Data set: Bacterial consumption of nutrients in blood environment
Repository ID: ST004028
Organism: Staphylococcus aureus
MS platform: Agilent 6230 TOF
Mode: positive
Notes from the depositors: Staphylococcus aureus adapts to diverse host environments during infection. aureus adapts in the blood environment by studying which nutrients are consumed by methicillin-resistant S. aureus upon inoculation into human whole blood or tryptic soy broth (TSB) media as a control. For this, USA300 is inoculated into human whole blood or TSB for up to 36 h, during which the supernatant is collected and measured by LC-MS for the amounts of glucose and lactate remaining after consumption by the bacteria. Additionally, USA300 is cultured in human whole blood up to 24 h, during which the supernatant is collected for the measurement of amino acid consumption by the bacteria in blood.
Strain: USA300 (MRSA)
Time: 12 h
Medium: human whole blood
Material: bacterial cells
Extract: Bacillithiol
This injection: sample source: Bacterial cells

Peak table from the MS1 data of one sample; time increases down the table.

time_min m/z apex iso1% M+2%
17.01 251.108 1.3e4 - -
17.01 191.061 1.0e4 - -
17.01 145.006 7.8e3 - -
17.03 205.052 1.5e4 - -
17.03 280.181 8.6e3 - -
17.03 165.006 7.9e3 - -
17.05 279.094 1.2e4 - -
17.06 200.019 2.0e4 - -
17.06 170.073 1.4e4 - -
17.10 249.097 1.3e4 - -
17.10 252.127 1.1e4 - -
17.10 191.064 1.0e4 - -
17.11 241.087 3.4e4 - -
17.11 215.105 1.9e4 - -
17.13 352.958 9.0e3 - -
17.15 305.110 1.2e4 - -
17.15 291.097 1.1e4 - -
17.15 216.079 9.5e3 - -
17.15 362.982 8.5e3 - -
17.15 281.113 8.4e3 - -
17.16 276.086 8.9e3 - -
17.20 198.111 2.3e4 - -
17.20 215.110 2.1e4 - -
17.20 189.062 9.5e3 - -
17.20 352.962 9.1e3 - -
17.21 142.070 1.1e4 - -
17.21 277.101 1.0e4 - -
17.21 212.099 9.3e3 - -
17.23 199.090 1.1e4 - -
17.23 175.035 1.1e4 - -
17.25 302.973 1.1e4 - -
17.26 200.008 2.1e4 - -
17.26 223.097 1.9e4 - -
17.26 235.101 1.1e4 - -
17.26 280.174 9.5e3 - -
17.26 145.006 8.4e3 - -
17.28 192.061 1.3e4 - -
17.28 315.028 1.2e4 - -
17.30 322.185 1.5e4 - -
17.30 185.596 1.1e4 - -
17.30 147.005 8.8e3 - -
17.31 252.992 9.3e3 - -
17.33 171.081 1.5e4 - -
17.33 337.057 1.2e4 - -
17.33 199.082 1.1e4 - -
17.33 362.976 8.6e3 - -
17.33 224.102 8.4e3 - -
17.35 249.101 1.3e4 - -
17.38 285.108 1.5e4 - -
17.38 281.116 9.1e3 - -
17.40 280.176 1.0e4 - -
17.40 104.060 9.0e3 - -
17.41 173.068 4.3e4 - -
17.41 229.055 1.9e4 - -
17.41 276.994 9.0e3 - -
17.41 313.156 8.1e3 - -
17.43 251.112 1.7e4 - -
17.45 149.578 1.3e4 - -
17.45 178.120 9.0e3 - -
17.45 113.050 8.7e3 - -
17.46 293.112 1.8e4 - -
17.46 175.039 9.1e3 - -
17.48 235.097 1.2e4 - -
17.50 170.073 1.3e4 - -
17.51 233.074 1.8e4 - -
17.51 309.134 1.0e4 - -
17.51 254.106 8.4e3 - -
17.53 322.191 1.6e4 - -
17.53 273.081 1.0e4 - -
17.53 216.077 1.0e4 - -
17.53 280.165 8.5e3 - -
17.55 337.054 1.2e4 - -
17.56 132.082 2.7e4 - -
17.58 200.017 2.1e4 - -
17.58 278.212 1.8e4 - -
17.58 302.969 1.0e4 - -
17.58 291.097 1.0e4 - -
17.58 352.960 9.0e3 - -
17.60 234.108 9.2e3 - -
17.61 165.005 8.1e3 - -
17.61 297.135 8.1e3 - -
17.63 279.096 1.2e4 - -
17.65 173.031 2.8e4 - -
17.66 241.088 3.5e4 - -
17.66 216.082 8.8e3 - -
17.68 321.028 8.9e3 - -
17.68 327.076 8.2e3 - -
17.70 200.007 2.1e4 - -
17.71 195.098 3.9e4 - -
17.71 235.103 1.3e4 - -
17.75 104.105 1.6e4 - -
17.75 115.081 1.4e4 - -
17.75 270.114 1.3e4 - -
17.75 276.090 9.0e3 - -
17.75 299.101 8.2e3 - -
17.76 305.113 1.2e4 - -
17.78 200.051 1.5e4 - -
17.78 172.091 1.1e4 - -
17.78 281.119 1.0e4 - -
17.78 240.123 9.8e3 - -
17.80 278.207 1.6e4 - -
17.80 112.552 1.5e4 - -
17.80 288.110 1.0e4 - -
17.80 291.099 1.0e4 - -
17.80 310.058 9.7e3 - -
17.83 279.097 1.3e4 - -
17.85 249.099 1.5e4 - -
17.85 170.076 1.4e4 - -
17.85 142.069 9.8e3 - -
17.86 302.973 1.1e4 - -
17.88 115.044 3.4e4 - -
17.88 285.107 1.4e4 - -
17.88 175.035 9.6e3 - -
17.90 293.114 1.8e4 - -
17.90 276.095 8.3e3 - -
17.91 229.055 1.9e4 - -
17.91 276.992 9.1e3 - -
17.91 362.980 8.3e3 - -
17.93 248.082 1.3e4 - -
17.93 277.104 1.0e4 - -
17.93 178.121 1.0e4 - -
17.93 327.112 9.4e3 - -
17.95 252.990 9.3e3 - -
17.95 104.060 8.9e3 - -
17.96 195.096 3.9e4 - -
17.96 234.110 1.2e4 - -
17.96 254.110 8.0e3 - -
17.98 115.081 1.4e4 - -
17.98 142.072 1.0e4 - -
17.98 147.003 8.8e3 - -
17.99 132.102 1.7e4 - -
18.01 200.052 1.3e4 - -
18.01 279.100 1.3e4 - -
18.01 240.124 9.8e3 - -
18.01 352.957 9.3e3 - -
18.01 321.026 8.4e3 - -
18.03 173.031 3.0e4 - -
18.03 278.210 1.7e4 - -
18.03 205.053 1.4e4 - -
18.03 216.082 9.0e3 - -
18.03 313.153 8.8e3 - -
18.03 398.231 7.8e3 - -
18.04 268.124 1.0e4 - -
18.06 173.077 4.2e4 - -
18.06 302.968 8.8e3 - -
18.08 113.047 9.7e3 - -
18.09 217.113 1.6e4 - -
18.09 233.075 1.6e4 - -
18.09 179.543 9.1e3 - -
18.09 224.101 7.9e3 - -
18.11 76.037 2.2e4 - -
18.11 278.216 1.4e4 - -
18.11 248.086 1.4e4 - -
18.11 172.091 1.0e4 - -
18.11 216.085 9.1e3 - -
18.11 319.137 8.1e3 - -
18.13 229.053 1.8e4 - -
18.13 281.122 1.1e4 - -
18.13 219.057 9.5e3 - -
18.13 266.107 7.9e3 - -
18.14 171.088 1.8e4 - -
18.14 293.172 1.4e4 - -
18.14 212.101 9.6e3 - -
18.14 313.157 9.5e3 - -
18.16 280.172 1.2e4 - -
18.16 299.097 8.6e3 - -
18.16 256.108 7.8e3 - -
18.18 228.098 3.0e4 - -
18.18 199.091 1.2e4 - -
18.18 179.541 9.5e3 - -
18.21 170.074 1.4e4 - -
18.21 337.054 1.2e4 - -
18.21 291.102 9.8e3 - -
18.21 189.061 9.5e3 - -
18.23 276.995 7.9e3 - -
18.24 145.008 7.9e3 - -
18.28 200.050 1.5e4 - -
18.28 113.050 1.0e4 - -
18.29 132.081 2.6e4 - -
18.29 192.064 1.4e4 - -
18.29 235.105 1.3e4 - -
18.29 147.001 9.2e3 - -
18.31 262.095 1.4e4 - -
18.31 302.975 1.0e4 - -
18.31 178.121 1.0e4 - -
18.31 254.109 8.4e3 - -
18.33 224.103 7.9e3 - -
18.34 233.075 1.7e4 - -
18.36 281.121 1.1e4 - -
18.36 256.115 7.9e3 - -
18.38 278.214 1.8e4 - -
18.38 212.104 9.2e3 - -
18.39 56.975 1.6e4 - -
18.39 322.184 1.4e4 - -
18.39 305.113 1.1e4 - -
18.39 236.116 1.0e4 - -
18.39 291.104 1.0e4 - -
18.41 285.111 1.6e4 - -
18.41 266.110 9.1e3 - -
18.43 241.090 3.4e4 - -
